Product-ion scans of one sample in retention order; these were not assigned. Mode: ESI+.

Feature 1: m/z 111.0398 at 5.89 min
| m/z | rel. int. |
|---|---|
| 81.5195 | 6 |
| 84.5114 | 4 |
| 90.5261 | 100 |
| 93.9902 | 4 |
| 97.0291 | 41 |
| 99.5322 | 81 |

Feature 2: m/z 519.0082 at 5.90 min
| m/z | rel. int. |
|---|---|
| 103.0774 | 24 |
| 135.1036 | 15 |
| 147.1000 | 16 |
| 321.9391 | 16 |
| 404.4857 | 12 |
| 429.2112 | 14 |
| 451.4881 | 13 |
| 489.5032 | 13 |
| 498.4913 | 30 |
| 498.9888 | 21 |
| 507.4962 | 100 |
| 511.7805 | 19 |
| 516.5048 | 18 |
| 517.3262 | 60 |

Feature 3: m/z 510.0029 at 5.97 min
| m/z | rel. int. |
|---|---|
| 117.0907 | 34 |
| 158.1240 | 33 |
| 161.1200 | 43 |
| 245.1025 | 34 |
| 323.3836 | 31 |
| 442.2668 | 41 |
| 451.4947 | 36 |
| 466.0206 | 47 |
| 495.1331 | 34 |
| 498.4861 | 47 |
| 498.6880 | 30 |
| 501.4374 | 30 |
| 507.4909 | 100 |
| 507.8018 | 47 |

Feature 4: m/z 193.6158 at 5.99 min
| m/z | rel. int. |
|---|---|
| 149.0687 | 18 |
| 156.9983 | 18 |
| 158.9940 | 24 |
| 169.0152 | 25 |
| 174.9705 | 17 |
| 176.9817 | 100 |
| 177.1651 | 24 |

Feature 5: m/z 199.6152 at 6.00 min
| m/z | rel. int. |
|---|---|
| 81.0688 | 23 |
| 100.9888 | 27 |
| 127.0788 | 25 |
| 131.0008 | 36 |
| 135.1167 | 36 |
| 149.0103 | 31 |
| 149.1374 | 20 |
| 158.9515 | 17 |
| 167.0254 | 100 |
| 170.0986 | 18 |
| 179.1008 | 53 |
| 185.0381 | 29 |
| 188.1054 | 93 |
| 191.9468 | 22 |

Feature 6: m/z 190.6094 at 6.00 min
| m/z | rel. int. |
|---|---|
| 85.0882 | 24 |
| 97.0658 | 20 |
| 97.1061 | 30 |
| 98.9983 | 28 |
| 109.1010 | 41 |
| 112.9927 | 21 |
| 121.0946 | 21 |
| 122.1065 | 26 |
| 131.0034 | 83 |
| 149.0096 | 100 |
| 167.0227 | 72 |
| 172.9700 | 40 |
| 186.0311 | 20 |
| 187.1235 | 27 |

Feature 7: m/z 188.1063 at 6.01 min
| m/z | rel. int. |
|---|---|
| 109.1019 | 39 |
| 118.0356 | 45 |
| 123.0399 | 38 |
| 131.0015 | 42 |
| 132.0352 | 52 |
| 135.9698 | 50 |
| 148.0865 | 34 |
| 149.0135 | 60 |
| 152.9482 | 21 |
| 167.0258 | 58 |
| 170.9674 | 40 |
| 171.9567 | 41 |
| 179.1040 | 100 |
| 188.1035 | 97 |

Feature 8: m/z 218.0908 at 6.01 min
| m/z | rel. int. |
|---|---|
| 100.9903 | 44 |
| 109.1321 | 52 |
| 113.0921 | 62 |
| 128.1104 | 34 |
| 131.0011 | 100 |
| 163.9691 | 12 |
| 164.9869 | 50 |
| 167.0319 | 50 |
| 178.1248 | 42 |
| 187.9978 | 58 |
| 198.9904 | 41 |
| 200.9428 | 22 |
| 207.1535 | 44 |
| 212.9191 | 53 |

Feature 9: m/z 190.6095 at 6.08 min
| m/z | rel. int. |
|---|---|
| 90.0146 | 11 |
| 97.0722 | 8 |
| 100.9965 | 9 |
| 121.0562 | 12 |
| 121.1017 | 19 |
| 123.0375 | 12 |
| 131.0015 | 22 |
| 135.1092 | 10 |
| 145.0692 | 12 |
| 149.0131 | 67 |
| 167.0230 | 100 |
| 179.1002 | 68 |
| 179.2249 | 14 |
| 188.1034 | 61 |

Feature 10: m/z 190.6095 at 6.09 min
| m/z | rel. int. |
|---|---|
| 95.0845 | 20 |
| 112.0306 | 27 |
| 113.0047 | 21 |
| 114.0327 | 24 |
| 121.0969 | 63 |
| 123.1163 | 34 |
| 135.1028 | 24 |
| 137.1306 | 26 |
| 149.0105 | 100 |
| 153.0057 | 20 |
| 167.0216 | 90 |
| 167.0724 | 29 |
| 179.1058 | 64 |
| 188.1063 | 89 |

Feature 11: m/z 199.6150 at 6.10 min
| m/z | rel. int. |
|---|---|
| 100.9956 | 22 |
| 107.0890 | 49 |
| 109.0992 | 25 |
| 121.0915 | 29 |
| 123.1179 | 24 |
| 130.9988 | 100 |
| 136.1321 | 28 |
| 149.0107 | 48 |
| 155.9216 | 31 |
| 167.0241 | 86 |
| 173.0856 | 28 |
| 185.0328 | 22 |
| 188.1086 | 43 |
| 190.0502 | 27 |

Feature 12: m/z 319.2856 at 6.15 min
| m/z | rel. int. |
|---|---|
| 89.0585 | 100 |
| 107.0856 | 29 |
| 133.0820 | 19 |
| 151.0952 | 38 |
| 187.9088 | 34 |
| 244.9699 | 26 |
| 273.8823 | 26 |
| 277.1737 | 50 |
| 290.1720 | 45 |
| 297.1148 | 48 |
| 299.9159 | 50 |
| 303.2324 | 34 |
| 309.0333 | 17 |
| 317.2092 | 98 |

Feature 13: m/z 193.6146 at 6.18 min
| m/z | rel. int. |
|---|---|
| 113.0948 | 10 |
| 120.9775 | 14 |
| 131.0023 | 19 |
| 133.0069 | 28 |
| 135.0454 | 25 |
| 156.9629 | 14 |
| 158.9700 | 18 |
| 167.0291 | 15 |
| 174.9754 | 10 |
| 176.9765 | 100 |
| 182.1048 | 37 |
| 188.9717 | 14 |
| 192.0797 | 9 |
| 192.0934 | 14 |

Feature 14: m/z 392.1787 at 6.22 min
| m/z | rel. int. |
|---|---|
| 172.9398 | 21 |
| 190.9518 | 27 |
| 227.8965 | 16 |
| 263.2458 | 19 |
| 290.2132 | 20 |
| 333.1400 | 13 |
| 343.1854 | 13 |
| 357.2994 | 13 |
| 357.9513 | 12 |
| 369.1611 | 100 |
| 370.1635 | 15 |
| 383.0286 | 12 |
| 387.1737 | 51 |
| 388.1721 | 19 |

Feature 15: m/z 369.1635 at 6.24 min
| m/z | rel. int. |
|---|---|
| 154.9347 | 15 |
| 172.9447 | 18 |
| 184.9346 | 8 |
| 190.9497 | 7 |
| 192.9574 | 7 |
| 229.1165 | 9 |
| 268.2661 | 8 |
| 284.0230 | 7 |
| 288.1959 | 7 |
| 296.2877 | 15 |
| 296.3304 | 8 |
| 321.8883 | 9 |
| 336.9011 | 8 |
| 369.1626 | 100 |

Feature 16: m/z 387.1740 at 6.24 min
| m/z | rel. int. |
|---|---|
| 107.0892 | 11 |
| 190.9548 | 23 |
| 259.0822 | 8 |
| 308.9203 | 10 |
| 351.1458 | 17 |
| 352.1555 | 10 |
| 368.8820 | 20 |
| 369.1612 | 100 |
| 369.2571 | 10 |
| 370.1661 | 11 |
| 372.8039 | 9 |
| 384.7445 | 10 |
| 385.2881 | 9 |
| 387.1698 | 82 |

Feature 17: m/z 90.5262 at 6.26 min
| m/z | rel. int. |
|---|---|
| 79.0162 | 57 |
| 79.5222 | 100 |
| 80.8407 | 8 |

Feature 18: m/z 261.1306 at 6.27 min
| m/z | rel. int. |
|---|---|
| 96.0339 | 2 |
| 212.9175 | 5 |
| 216.1206 | 8 |
| 218.8784 | 5 |
| 219.1971 | 6 |
| 226.0771 | 2 |
| 239.1311 | 6 |
| 242.9473 | 4 |
| 245.0891 | 9 |
| 257.1405 | 7 |
| 259.2922 | 7 |
| 261.1316 | 100 |

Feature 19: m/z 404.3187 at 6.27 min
| m/z | rel. int. |
|---|---|
| 107.0856 | 20 |
| 205.1528 | 21 |
| 208.9666 | 26 |
| 237.2256 | 21 |
| 251.0834 | 21 |
| 276.2255 | 20 |
| 280.1960 | 23 |
| 308.1050 | 20 |
| 327.8738 | 23 |
| 368.8742 | 36 |
| 369.2089 | 19 |
| 385.0209 | 23 |
| 399.0493 | 19 |
| 404.3219 | 100 |

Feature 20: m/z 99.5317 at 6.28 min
| m/z | rel. int. |
|---|---|
| 79.0181 | 40 |
| 88.0238 | 100 |
| 91.0281 | 9 |
| 96.0138 | 16 |
| 97.0291 | 33 |

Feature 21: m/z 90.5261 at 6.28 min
| m/z | rel. int. |
|---|---|
| 79.0196 | 78 |
| 81.6740 | 20 |
| 88.0212 | 100 |
| 88.1631 | 11 |

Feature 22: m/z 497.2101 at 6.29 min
| m/z | rel. int. |
|---|---|
| 144.9744 | 11 |
| 233.0723 | 19 |
| 236.9434 | 11 |
| 257.1006 | 12 |
| 275.1237 | 29 |
| 290.9708 | 11 |
| 293.1287 | 50 |
| 305.0719 | 16 |
| 321.1309 | 11 |
| 461.2885 | 11 |
| 475.7516 | 12 |
| 485.2737 | 13 |
| 495.3115 | 23 |
| 497.2077 | 100 |

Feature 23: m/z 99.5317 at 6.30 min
| m/z | rel. int. |
|---|---|
| 79.0191 | 17 |
| 88.0232 | 100 |
| 90.0219 | 12 |
| 92.0610 | 4 |
| 97.0295 | 97 |

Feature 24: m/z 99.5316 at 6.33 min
| m/z | rel. int. |
|---|---|
| 79.0185 | 16 |
| 82.0127 | 10 |
| 88.0051 | 12 |
| 88.0232 | 86 |
| 91.0285 | 29 |
| 97.0279 | 100 |

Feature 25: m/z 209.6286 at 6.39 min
| m/z | rel. int. |
|---|---|
| 109.0995 | 38 |
| 112.9929 | 25 |
| 131.0024 | 100 |
| 167.0237 | 26 |
| 168.0281 | 42 |
| 175.9562 | 35 |
| 188.9706 | 38 |
| 193.9753 | 5 |
| 195.0699 | 38 |
| 197.1352 | 26 |
| 198.1189 | 99 |

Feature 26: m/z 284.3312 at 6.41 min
| m/z | rel. int. |
|---|---|
| 76.0762 | 2 |
| 95.0858 | 2 |
| 96.0868 | 2 |
| 129.0838 | 2 |
| 135.1275 | 3 |
| 139.1087 | 2 |
| 167.1308 | 2 |
| 214.9339 | 2 |
| 217.0769 | 2 |
| 247.2372 | 4 |
| 249.2217 | 3 |
| 265.2574 | 5 |
| 266.9489 | 2 |
| 284.3316 | 100 |

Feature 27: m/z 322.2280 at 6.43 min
| m/z | rel. int. |
|---|---|
| 112.0286 | 33 |
| 121.0331 | 12 |
| 167.0246 | 12 |
| 183.0736 | 10 |
| 211.2068 | 9 |
| 217.1274 | 40 |
| 223.0466 | 36 |
| 267.1631 | 13 |
| 268.1712 | 11 |
| 285.1720 | 29 |
| 286.1756 | 9 |
| 303.1828 | 78 |
| 304.1911 | 12 |
| 322.2278 | 100 |

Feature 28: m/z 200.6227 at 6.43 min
| m/z | rel. int. |
|---|---|
| 97.0999 | 17 |
| 109.0989 | 20 |
| 113.0963 | 21 |
| 124.1223 | 20 |
| 131.0040 | 92 |
| 149.0112 | 100 |
| 167.0244 | 83 |
| 168.0246 | 21 |
| 169.0177 | 16 |
| 180.1154 | 22 |
| 185.0339 | 20 |
| 191.0505 | 25 |
| 194.9960 | 17 |
| 198.1247 | 30 |

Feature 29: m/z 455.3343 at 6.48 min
| m/z | rel. int. |
|---|---|
| 193.9499 | 10 |
| 207.0513 | 10 |
| 257.2346 | 9 |
| 260.0935 | 10 |
| 279.0366 | 10 |
| 350.3477 | 13 |
| 379.1645 | 12 |
| 415.1895 | 15 |
| 417.7137 | 11 |
| 433.1935 | 14 |
| 453.0106 | 11 |
| 453.2221 | 23 |
| 453.8035 | 11 |
| 455.3319 | 100 |

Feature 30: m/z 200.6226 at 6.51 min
| m/z | rel. int. |
|---|---|
| 95.0879 | 12 |
| 96.0870 | 12 |
| 109.1002 | 27 |
| 113.1346 | 11 |
| 123.1340 | 9 |
| 131.0020 | 17 |
| 149.0120 | 100 |
| 151.1505 | 10 |
| 156.0589 | 8 |
| 167.0224 | 50 |
| 180.1004 | 11 |
| 189.1139 | 16 |
| 191.0338 | 10 |
| 198.1180 | 42 |

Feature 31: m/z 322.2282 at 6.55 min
| m/z | rel. int. |
|---|---|
| 201.0576 | 21 |
| 212.2137 | 30 |
| 223.0531 | 32 |
| 241.9443 | 53 |
| 280.1822 | 32 |
| 283.1576 | 36 |
| 293.2404 | 28 |
| 296.8724 | 25 |
| 301.1652 | 35 |
| 303.1857 | 71 |
| 304.1882 | 42 |
| 305.2439 | 22 |
| 311.9098 | 26 |
| 322.2271 | 100 |

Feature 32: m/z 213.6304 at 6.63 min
| m/z | rel. int. |
|---|---|
| 127.1102 | 24 |
| 131.0020 | 50 |
| 135.1137 | 22 |
| 149.0134 | 76 |
| 153.1245 | 23 |
| 167.0206 | 100 |
| 191.9415 | 22 |
| 193.1140 | 56 |
| 193.1773 | 29 |
| 193.9457 | 34 |
| 195.1110 | 23 |
| 200.9459 | 75 |
| 202.1158 | 23 |
| 209.9538 | 28 |

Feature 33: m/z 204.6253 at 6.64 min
| m/z | rel. int. |
|---|---|
| 97.1040 | 39 |
| 100.9888 | 4 |
| 109.0992 | 28 |
| 112.9892 | 21 |
| 119.0081 | 26 |
| 121.0996 | 26 |
| 131.0033 | 81 |
| 135.1156 | 21 |
| 149.0128 | 100 |
| 167.0241 | 75 |
| 169.0305 | 17 |
| 185.0421 | 24 |
| 185.9313 | 20 |
| 202.1180 | 30 |

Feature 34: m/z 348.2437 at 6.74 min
| m/z | rel. int. |
|---|---|
| 95.0847 | 5 |
| 111.0815 | 7 |
| 112.0301 | 5 |
| 127.1151 | 6 |
| 131.0065 | 7 |
| 135.1166 | 5 |
| 167.0234 | 6 |
| 219.2160 | 10 |
| 223.0476 | 15 |
| 293.1776 | 27 |
| 311.1887 | 63 |
| 329.2000 | 35 |
| 330.2065 | 6 |
| 348.2427 | 100 |

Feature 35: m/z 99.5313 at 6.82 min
| m/z | rel. int. |
|---|---|
| 79.0173 | 25 |
| 79.9175 | 7 |
| 88.0237 | 100 |
| 97.0291 | 33 |

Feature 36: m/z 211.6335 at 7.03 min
| m/z | rel. int. |
|---|---|
| 86.9779 | 27 |
| 95.0861 | 31 |
| 99.0778 | 38 |
| 100.9904 | 29 |
| 134.9934 | 25 |
| 148.9794 | 24 |
| 149.0148 | 53 |
| 167.0242 | 100 |
| 170.9651 | 13 |
| 174.0208 | 5 |
| 175.9541 | 27 |

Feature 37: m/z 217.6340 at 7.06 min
| m/z | rel. int. |
|---|---|
| 97.1002 | 23 |
| 98.9701 | 18 |
| 112.9910 | 49 |
| 119.0839 | 43 |
| 131.0070 | 30 |
| 137.1059 | 27 |
| 149.0055 | 34 |
| 149.0313 | 36 |
| 151.0964 | 34 |
| 167.0223 | 54 |
| 185.0331 | 30 |
| 197.1198 | 28 |
| 206.1250 | 100 |
| 216.0950 | 24 |

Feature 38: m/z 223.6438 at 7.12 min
| m/z | rel. int. |
|---|---|
| 82.9750 | 19 |
| 95.0871 | 20 |
| 112.9915 | 23 |
| 124.1185 | 15 |
| 125.1353 | 29 |
| 131.0022 | 46 |
| 149.0114 | 100 |
| 151.0180 | 12 |
| 167.0000 | 18 |
| 167.0246 | 51 |
| 178.8500 | 4 |
| 185.0348 | 16 |
| 200.0576 | 15 |
| 212.1339 | 18 |

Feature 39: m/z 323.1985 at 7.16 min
| m/z | rel. int. |
|---|---|
| 161.0621 | 7 |
| 174.0719 | 11 |
| 189.0425 | 7 |
| 196.0867 | 9 |
| 197.0865 | 4 |
| 205.0907 | 32 |
| 207.0526 | 10 |
| 233.0694 | 9 |
| 249.8815 | 4 |
| 277.0936 | 10 |
| 281.2461 | 9 |
| 295.1073 | 5 |
| 321.1185 | 11 |
| 323.1993 | 100 |

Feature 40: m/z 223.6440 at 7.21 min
| m/z | rel. int. |
|---|---|
| 100.9855 | 34 |
| 111.1194 | 48 |
| 131.0057 | 44 |
| 140.0028 | 31 |
| 149.0203 | 63 |
| 164.9014 | 53 |
| 167.0180 | 49 |
| 184.9823 | 38 |
| 212.1404 | 100 |
| 222.1232 | 43 |

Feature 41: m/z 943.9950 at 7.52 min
| m/z | rel. int. |
|---|---|
| 175.1325 | 4 |
| 228.2150 | 5 |
| 273.2584 | 5 |
| 307.2744 | 5 |
| 309.2793 | 5 |
| 450.8111 | 5 |
| 473.7688 | 7 |
| 713.7364 | 5 |
| 724.7043 | 5 |
| 811.7156 | 6 |
| 911.5916 | 5 |
| 926.3124 | 7 |
| 940.6552 | 5 |
| 943.9943 | 100 |

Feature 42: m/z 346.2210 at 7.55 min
| m/z | rel. int. |
|---|---|
| 95.0822 | 4 |
| 121.0915 | 6 |
| 183.0793 | 6 |
| 189.0429 | 7 |
| 196.0866 | 12 |
| 227.1071 | 7 |
| 231.0508 | 4 |
| 251.0789 | 9 |
| 269.2452 | 5 |
| 277.0938 | 9 |
| 283.2617 | 17 |
| 311.1921 | 9 |
| 321.1169 | 13 |
| 346.2205 | 100 |

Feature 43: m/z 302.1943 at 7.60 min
| m/z | rel. int. |
|---|---|
| 147.1394 | 7 |
| 161.0649 | 17 |
| 174.0690 | 6 |
| 183.0778 | 31 |
| 233.0738 | 11 |
| 249.0685 | 7 |
| 251.0746 | 10 |
| 252.0949 | 5 |
| 259.0858 | 6 |
| 259.2572 | 7 |
| 277.0928 | 13 |
| 283.2627 | 27 |
| 300.1377 | 6 |
| 302.1914 | 100 |

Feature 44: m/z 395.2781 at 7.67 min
| m/z | rel. int. |
|---|---|
| 168.0726 | 5 |
| 215.1819 | 6 |
| 219.0771 | 1 |
| 274.7923 | 6 |
| 304.1849 | 4 |
| 327.2287 | 6 |
| 352.8341 | 3 |
| 353.2903 | 8 |
| 371.2827 | 7 |
| 380.3154 | 2 |
| 393.3086 | 11 |
| 395.2797 | 100 |

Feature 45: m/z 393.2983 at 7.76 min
| m/z | rel. int. |
|---|---|
| 198.0829 | 5 |
| 200.0858 | 4 |
| 271.9458 | 3 |
| 326.8494 | 2 |
| 336.2212 | 6 |
| 337.1675 | 4 |
| 357.2285 | 4 |
| 378.1935 | 3 |
| 388.0168 | 2 |
| 393.2974 | 100 |

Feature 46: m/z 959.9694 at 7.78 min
| m/z | rel. int. |
|---|---|
| 409.1749 | 15 |
| 422.9806 | 15 |
| 479.3366 | 18 |
| 517.3135 | 14 |
| 662.2965 | 15 |
| 662.7355 | 16 |
| 675.3986 | 16 |
| 769.9362 | 17 |
| 794.9389 | 17 |
| 840.4786 | 23 |
| 889.6009 | 14 |
| 926.3033 | 23 |
| 957.5804 | 25 |
| 959.9718 | 100 |

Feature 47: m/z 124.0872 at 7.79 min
| m/z | rel. int. |
|---|---|
| 123.0928 | 7 |
| 124.0308 | 9 |
| 124.0880 | 100 |
| 124.1297 | 2 |

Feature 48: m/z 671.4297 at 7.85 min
| m/z | rel. int. |
|---|---|
| 181.0343 | 9 |
| 240.8795 | 9 |
| 273.1597 | 14 |
| 311.2970 | 8 |
| 312.2899 | 12 |
| 345.1502 | 7 |
| 369.2087 | 9 |
| 374.7853 | 7 |
| 562.6935 | 8 |
| 610.2209 | 9 |
| 620.8769 | 13 |
| 668.1268 | 16 |
| 669.4288 | 7 |
| 671.4340 | 100 |

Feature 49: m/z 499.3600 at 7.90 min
| m/z | rel. int. |
|---|---|
| 163.1108 | 20 |
| 184.8924 | 14 |
| 322.8612 | 21 |
| 390.8550 | 13 |
| 441.3440 | 18 |
| 450.8217 | 11 |
| 461.7799 | 17 |
| 466.1648 | 12 |
| 481.3806 | 14 |
| 482.3927 | 10 |
| 497.3134 | 11 |
| 497.3477 | 15 |
| 497.3928 | 19 |
| 499.3620 | 100 |

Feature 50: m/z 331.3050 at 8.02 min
| m/z | rel. int. |
|---|---|
| 205.1566 | 6 |
| 240.9306 | 22 |
| 271.8816 | 17 |
| 272.2367 | 18 |
| 274.1449 | 14 |
| 277.0882 | 24 |
| 285.8130 | 17 |
| 314.2888 | 20 |
| 314.8193 | 12 |
| 315.0650 | 14 |
| 329.2196 | 19 |
| 331.3051 | 100 |

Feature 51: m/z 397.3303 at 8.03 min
| m/z | rel. int. |
|---|---|
| 217.0492 | 8 |
| 273.1007 | 7 |
| 308.8986 | 6 |
| 369.1320 | 4 |
| 379.3136 | 12 |
| 383.0925 | 7 |
| 395.3052 | 7 |
| 397.3293 | 100 |

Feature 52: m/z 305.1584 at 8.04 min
| m/z | rel. int. |
|---|---|
| 235.0482 | 12 |
| 256.8908 | 10 |
| 305.1544 | 100 |

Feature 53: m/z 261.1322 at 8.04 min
| m/z | rel. int. |
|---|---|
| 105.1392 | 2 |
| 169.9717 | 8 |
| 184.8711 | 1 |
| 207.9240 | 6 |
| 210.9233 | 5 |
| 220.9057 | 8 |
| 261.1312 | 100 |

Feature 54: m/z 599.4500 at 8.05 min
| m/z | rel. int. |
|---|---|
| 184.1303 | 2 |
| 200.0738 | 2 |
| 255.2166 | 1 |
| 311.3021 | 2 |
| 325.3160 | 1 |
| 360.0997 | 1 |
| 395.0405 | 1 |
| 400.8492 | 1 |
| 429.1821 | 2 |
| 445.2828 | 1 |
| 448.7457 | 1 |
| 474.8423 | 1 |
| 536.4655 | 1 |
| 599.4490 | 100 |

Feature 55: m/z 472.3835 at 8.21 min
| m/z | rel. int. |
|---|---|
| 162.9108 | 17 |
| 196.1335 | 23 |
| 198.1496 | 7 |
| 225.2350 | 8 |
| 236.1599 | 10 |
| 336.2529 | 8 |
| 363.8272 | 8 |
| 386.3259 | 8 |
| 389.9816 | 8 |
| 426.3778 | 11 |
| 432.8105 | 7 |
| 454.2440 | 10 |
| 454.3618 | 11 |
| 472.3770 | 100 |

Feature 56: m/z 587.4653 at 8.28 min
| m/z | rel. int. |
|---|---|
| 97.0994 | 17 |
| 184.8869 | 9 |
| 227.2056 | 20 |
| 344.8495 | 10 |
| 431.1633 | 11 |
| 492.8720 | 10 |
| 513.8580 | 14 |
| 516.8085 | 14 |
| 522.7717 | 11 |
| 527.2289 | 10 |
| 535.7318 | 14 |
| 571.3269 | 14 |
| 585.4338 | 19 |
| 587.4631 | 100 |

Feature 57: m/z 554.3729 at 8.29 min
| m/z | rel. int. |
|---|---|
| 95.0076 | 23 |
| 117.0942 | 21 |
| 153.1276 | 22 |
| 277.1512 | 25 |
| 298.1651 | 36 |
| 315.6781 | 24 |
| 442.3163 | 21 |
| 486.3942 | 25 |
| 534.3759 | 24 |
| 538.4839 | 20 |
| 551.3481 | 20 |
| 551.4466 | 20 |
| 551.4738 | 23 |
| 554.3726 | 100 |

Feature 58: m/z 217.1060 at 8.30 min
| m/z | rel. int. |
|---|---|
| 160.0883 | 12 |
| 175.1320 | 19 |
| 200.0855 | 11 |
| 217.1059 | 100 |

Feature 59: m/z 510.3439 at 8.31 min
| m/z | rel. int. |
|---|---|
| 133.0902 | 18 |
| 156.1461 | 20 |
| 343.8434 | 20 |
| 358.8136 | 10 |
| 371.8584 | 14 |
| 393.8953 | 23 |
| 424.4721 | 22 |
| 446.8540 | 15 |
| 468.3502 | 10 |
| 468.9680 | 18 |
| 492.8340 | 15 |
| 493.8033 | 17 |
| 508.3685 | 24 |
| 510.3416 | 100 |

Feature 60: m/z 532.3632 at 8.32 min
| m/z | rel. int. |
|---|---|
| 95.0103 | 45 |
| 150.0221 | 20 |
| 218.0604 | 15 |
| 218.9327 | 40 |
| 364.8160 | 18 |
| 415.0103 | 28 |
| 465.2981 | 16 |
| 465.3743 | 16 |
| 472.0973 | 16 |
| 481.2589 | 21 |
| 501.1476 | 20 |
| 521.3381 | 24 |
| 530.6974 | 9 |
| 532.3640 | 100 |

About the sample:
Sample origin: Homo sapiens
Instrument: maXis
Sample: extract: ethanol-water 1:1; material: facial skin swab; clinical group: healthy; method: C18 reverse phase, ESI positive, maXis
Study: Shiseido skin samples
